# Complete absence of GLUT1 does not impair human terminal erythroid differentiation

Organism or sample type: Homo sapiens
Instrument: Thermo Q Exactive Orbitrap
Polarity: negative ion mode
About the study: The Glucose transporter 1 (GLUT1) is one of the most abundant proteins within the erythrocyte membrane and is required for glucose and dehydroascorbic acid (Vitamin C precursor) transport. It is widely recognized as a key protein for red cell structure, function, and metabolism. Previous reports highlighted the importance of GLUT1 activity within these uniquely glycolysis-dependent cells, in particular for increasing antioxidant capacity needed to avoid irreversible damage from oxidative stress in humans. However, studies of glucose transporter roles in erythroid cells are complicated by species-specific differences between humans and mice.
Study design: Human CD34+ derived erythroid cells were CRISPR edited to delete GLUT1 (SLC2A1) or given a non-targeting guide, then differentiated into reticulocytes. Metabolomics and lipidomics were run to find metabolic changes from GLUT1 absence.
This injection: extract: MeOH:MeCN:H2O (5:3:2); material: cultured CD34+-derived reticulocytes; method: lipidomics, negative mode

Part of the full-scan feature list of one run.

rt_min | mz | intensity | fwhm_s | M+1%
3.84 | 387.167 | 1.7e4 | 8 | -
3.84 | 297.135 | 1.6e4 | 6 | -
3.84 | 169.050 | 1.6e4 | 3 | -
3.84 | 183.036 | 1.3e5 | 67 | -
3.84 | 425.364 | 1.9e4 | 10 | -
3.84 | 245.984 | 1.5e4 | 2 | -
3.85 | 271.156 | 1.9e4 | 8 | -
3.85 | 165.066 | 1.7e4 | 5 | -
3.85 | 512.361 | 1.7e4 | 3 | -
3.86 | 761.559 | 5.3e4 | 13 | -
3.86 | 169.830 | 1.4e4 | 4 | -
3.87 | 661.688 | 3.6e4 | 4 | 47
3.87 | 231.124 | 1.9e4 | 28 | -
3.87 | 231.087 | 1.9e4 | 14 | -
3.87 | 141.091 | 1.7e4 | 9 | -
3.87 | 155.082 | 1.5e4 | 7 | -
3.87 | 277.067 | 1.2e5 | 64 | -
3.87 | 717.615 | 4.1e4 | 17 | -
3.87 | 885.902 | 3.4e4 | 5 | 72
3.87 | 401.218 | 2.4e4 | 60 | -
3.87 | 186.113 | 1.8e4 | 10 | -
3.88 | 126.055 | 1.9e4 | 28 | -
3.88 | 398.116 | 1.7e4 | 11 | -
3.88 | 139.075 | 1.5e4 | 6 | -
3.89 | 787.675 | 2.4e4 | 17 | -
3.89 | 151.050 | 1.9e4 | 20 | -
3.89 | 213.963 | 1.8e4 | 8 | -
3.89 | 267.124 | 1.6e4 | 5 | -
3.90 | 691.566 | 2.9e4 | 14 | -
3.90 | 291.161 | 2.0e4 | 21 | -
3.90 | 209.129 | 1.7e4 | 4 | -
3.90 | 141.066 | 1.6e4 | 4 | -
3.90 | 341.270 | 1.5e4 | 6 | -
3.90 | 145.864 | 3.5e4 | 4 | -
3.90 | 675.703 | 3.3e4 | 4 | 67
3.90 | 327.181 | 2.0e4 | 10 | -
3.90 | 401.182 | 1.9e4 | 11 | -
3.90 | 821.649 | 1.7e4 | 5 | -
3.90 | 253.145 | 1.6e4 | 7 | -
3.90 | 193.086 | 1.6e4 | 7 | -
3.92 | 297.153 | 5.4e4 | 73 | -
3.92 | 153.022 | 2.9e4 | 68 | -
3.92 | 191.107 | 2.0e4 | 20 | -
3.93 | 311.169 | 1.5e5 | 71 | -
3.93 | 859.708 | 2.7e4 | 23 | -
3.93 | 928.952 | 1.7e4 | 2 | -
3.93 | 259.082 | 1.5e4 | 5 | -
3.93 | 325.185 | 1.5e5 | 72 | -
3.93 | 371.097 | 3.8e4 | 60 | -
3.93 | 209.085 | 3.6e4 | 68 | -
3.93 | 567.297 | 3.2e4 | 71 | -
3.93 | 703.735 | 3.1e4 | 4 | -
3.93 | 848.667 | 2.1e4 | 17 | -
3.93 | 479.256 | 2.1e4 | 20 | -
3.93 | 145.086 | 1.9e4 | 17 | -
3.93 | 333.156 | 1.7e4 | 7 | -
3.93 | 302.148 | 1.7e4 | 11 | -
3.93 | 362.287 | 1.6e4 | 7 | -
3.94 | 785.671 | 9.2e4 | 17 | 55
3.94 | 717.750 | 3.3e4 | 4 | -
3.94 | 761.391 | 2.0e4 | 28 | -
3.94 | 438.108 | 1.4e4 | 4 | -
3.95 | 774.638 | 2.2e4 | 16 | -
3.95 | 473.239 | 1.7e4 | 5 | -
3.95 | 269.151 | 1.5e4 | 13 | -
3.95 | 927.949 | 2.8e4 | 3 | -
3.95 | 154.050 | 2.0e4 | 29 | -
3.95 | 141.066 | 1.9e4 | 2 | -
3.95 | 127.050 | 1.9e4 | 16 | -
3.95 | 317.059 | 1.5e4 | 5 | -
3.96 | 301.145 | 8.1e4 | 74 | -
3.96 | 346.075 | 4.0e4 | 56 | -
3.96 | 145.864 | 3.9e4 | 5 | -
3.96 | 283.119 | 2.3e4 | 30 | -
3.96 | 341.174 | 1.8e4 | 3 | -
3.96 | 387.167 | 1.5e4 | 3 | -
3.97 | 158.014 | 2.8e4 | 61 | -
3.97 | 156.066 | 1.9e4 | 8 | -
3.97 | 231.135 | 1.8e4 | 9 | -
3.97 | 429.124 | 1.8e4 | 10 | -
3.97 | 165.058 | 3.5e4 | 64 | -
3.97 | 440.105 | 2.4e4 | 54 | -
3.97 | 266.152 | 2.0e4 | 12 | -
3.97 | 209.129 | 1.9e4 | 6 | -
3.97 | 369.192 | 1.6e4 | 4 | -
3.98 | 181.053 | 4.0e4 | 66 | -
3.98 | 158.081 | 2.1e4 | 36 | -
3.98 | 183.138 | 1.8e4 | 12 | -
3.99 | 250.048 | 1.2e5 | 60 | -
3.99 | 252.045 | 8.6e4 | 60 | -
3.99 | 403.001 | 2.2e4 | 24 | -
3.99 | 253.145 | 2.1e4 | 7 | -
3.99 | 285.171 | 1.9e4 | 16 | -
3.99 | 150.889 | 1.8e4 | 10 | -
3.99 | 413.218 | 1.7e4 | 5 | -
3.99 | 164.082 | 1.4e4 | 4 | -
3.99 | 407.266 | 4.8e4 | 76 | -
3.99 | 773.635 | 3.8e4 | 20 | -
3.99 | 376.185 | 2.0e4 | 9 | -
3.99 | 186.113 | 1.9e4 | 17 | -
3.99 | 151.050 | 1.8e4 | 6 | -
3.99 | 289.032 | 1.7e4 | 12 | -
3.99 | 159.077 | 1.5e4 | 3 | -
4.00 | 969.995 | 2.0e4 | 4 | -
4.00 | 759.796 | 1.9e4 | 4 | -
4.00 | 650.140 | 1.8e4 | 4 | -
4.00 | 355.177 | 1.7e4 | 7 | -
4.01 | 745.782 | 2.8e4 | 4 | -
4.01 | 373.094 | 2.4e4 | 58 | -
4.01 | 465.126 | 2.2e4 | 18 | -
4.02 | 385.187 | 2.0e4 | 17 | -
4.02 | 269.140 | 1.9e4 | 16 | -
4.02 | 157.061 | 1.8e4 | 6 | -
4.02 | 310.004 | 1.7e4 | 5 | -
4.02 | 156.017 | 7.8e4 | 61 | -
4.02 | 221.081 | 4.2e4 | 92 | -
4.02 | 297.280 | 2.2e4 | 39 | -
4.02 | 197.081 | 2.1e4 | 41 | -
4.02 | 425.364 | 2.1e4 | 3 | -
4.02 | 255.160 | 1.9e4 | 15 | -
4.02 | 299.044 | 1.9e4 | 8 | -
4.02 | 490.253 | 1.8e4 | 12 | -
4.02 | 183.930 | 1.8e4 | 8 | -
4.04 | 185.081 | 5.3e4 | 98 | -
4.04 | 860.711 | 2.1e4 | 12 | -
4.04 | 299.223 | 1.7e4 | 5 | -
4.04 | 172.142 | 1.7e4 | 9 | -
4.04 | 299.114 | 1.6e4 | 4 | -
4.04 | 156.066 | 1.6e4 | 6 | -
4.04 | 139.006 | 1.3e5 | 71 | -
4.04 | 277.145 | 2.5e4 | 61 | -
4.04 | 225.149 | 1.9e4 | 10 | -
4.04 | 165.066 | 1.8e4 | 8 | -
4.04 | 141.066 | 1.6e4 | 6 | -
4.05 | 279.064 | 4.4e4 | 61 | -
4.05 | 225.113 | 2.3e4 | 67 | -
4.05 | 371.066 | 2.0e4 | 10 | -
4.05 | 298.247 | 1.8e4 | 18 | -
4.05 | 473.240 | 1.8e4 | 4 | -
4.06 | 239.077 | 1.0e5 | 82 | -
4.06 | 327.145 | 2.6e4 | 59 | -
4.06 | 650.140 | 2.0e4 | 8 | -
4.06 | 129.870 | 1.6e4 | 19 | -
4.07 | 1157.170 | 2.1e4 | 34 | -
4.07 | 787.829 | 2.0e4 | 2 | -
4.08 | 175.962 | 1.9e4 | 26 | -
4.08 | 191.107 | 1.7e4 | 6 | -
4.08 | 468.290 | 1.7e4 | 8 | -
4.08 | 169.050 | 1.5e4 | 10 | -
4.09 | 1158.171 | 2.3e4 | 54 | -
4.09 | 168.066 | 2.0e4 | 44 | -
4.09 | 151.050 | 1.7e4 | 4 | -
4.09 | 283.229 | 2.3e4 | 27 | -
4.09 | 695.300 | 1.9e4 | 5 | -
4.09 | 536.407 | 1.6e4 | 3 | -
4.09 | 375.202 | 1.6e4 | 3 | -
4.10 | 297.135 | 2.2e4 | 3 | -
4.10 | 127.050 | 1.6e4 | 3 | -
4.11 | 481.302 | 1.8e4 | 25 | -
4.11 | 375.294 | 1.7e4 | 3 | -
4.11 | 249.817 | 1.6e4 | 8 | -
4.11 | 317.059 | 2.0e4 | 9 | -
4.11 | 209.940 | 1.8e4 | 6 | -
4.11 | 228.124 | 1.8e4 | 10 | -
4.11 | 245.984 | 1.8e4 | 10 | -
4.11 | 341.161 | 1.6e4 | 7 | -
4.11 | 292.712 | 1.5e4 | 4 | -
4.11 | 383.281 | 1.4e4 | 5 | -
4.12 | 366.268 | 1.9e4 | 5 | -
4.12 | 167.071 | 1.9e4 | 24 | -
4.12 | 231.135 | 1.8e4 | 5 | -
4.12 | 299.044 | 1.5e4 | 3 | -
4.13 | 376.185 | 1.9e4 | 10 | -
4.13 | 183.138 | 1.8e4 | 13 | -
4.13 | 173.092 | 1.7e4 | 9 | -
4.13 | 209.129 | 1.7e4 | 5 | -
4.14 | 503.201 | 2.4e4 | 54 | -
4.14 | 876.147 | 2.1e4 | 11 | -
4.14 | 411.348 | 1.9e4 | 14 | -
4.14 | 691.520 | 1.8e4 | 8 | -
4.14 | 225.149 | 1.7e4 | 4 | -
4.14 | 818.546 | 1.6e4 | 5 | -
4.14 | 157.050 | 3.5e4 | 78 | -
4.14 | 343.192 | 2.4e4 | 68 | -
4.14 | 841.580 | 1.6e4 | 4 | -
4.15 | 401.182 | 1.9e4 | 11 | -
4.15 | 606.449 | 1.8e4 | 4 | -
4.15 | 371.066 | 1.7e4 | 2 | -
4.16 | 344.078 | 4.2e4 | 59 | -
4.16 | 347.035 | 1.8e4 | 4 | -
4.16 | 475.383 | 1.6e4 | 12 | -
4.16 | 291.160 | 1.9e4 | 8 | -
4.16 | 357.156 | 1.9e4 | 18 | -
4.16 | 156.066 | 1.4e4 | 3 | -
4.17 | 512.362 | 2.6e4 | 48 | -
4.17 | 311.150 | 1.8e4 | 7 | -
4.17 | 968.195 | 1.7e4 | 4 | -
4.17 | 165.066 | 1.7e4 | 4 | -
4.18 | 313.130 | 2.3e4 | 56 | -
4.18 | 178.098 | 1.9e4 | 6 | -
